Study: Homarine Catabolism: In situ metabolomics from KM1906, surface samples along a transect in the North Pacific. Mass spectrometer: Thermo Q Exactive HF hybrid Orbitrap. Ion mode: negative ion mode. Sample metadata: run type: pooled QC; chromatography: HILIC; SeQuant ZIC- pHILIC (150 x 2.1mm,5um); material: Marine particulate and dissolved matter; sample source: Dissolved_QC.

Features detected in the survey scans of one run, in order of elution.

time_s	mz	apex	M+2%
802	215.002	6.2e4	-
802	211.067	5.8e4	-
803	398.873	9.3e4	-
803	380.863	6.3e4	-
805	215.083	4.9e4	-
805	124.012	4.2e4	-
806	473.283	5.3e4	-
806	320.896	1.0e5	-
806	140.977	7.6e4	-
806	63.961	7.0e4	-
806	212.240	6.6e4	-
807	212.877	1.7e5	-
807	258.921	1.6e5	-
807	145.051	1.4e5	-
807	256.237	1.3e5	-
807	148.051	1.0e5	-
807	157.011	8.4e4	-
807	93.019	6.7e4	-
807	196.936	5.9e4	-
807	138.019	5.7e4	-
807	124.104	4.5e4	-
808	92.049	2.2e5	-
808	212.132	1.6e5	-
809	222.968	6.7e4	-
809	85.028	6.1e4	-
810	174.962	1.0e5	-
810	112.998	9.3e4	-
810	115.039	9.0e4	-
810	129.055	5.5e4	-
811	198.968	9.8e4	-
811	146.097	5.8e4	-
812	74.993	9.4e4	-
813	61.036	7.8e4	-
813	89.023	5.3e4	-
814	198.954	8.0e4	-
815	206.950	6.2e4	-
816	212.018	1.3e5	-
816	235.122	8.1e4	-
816	249.970	7.5e4	-
816	102.055	7.2e4	-
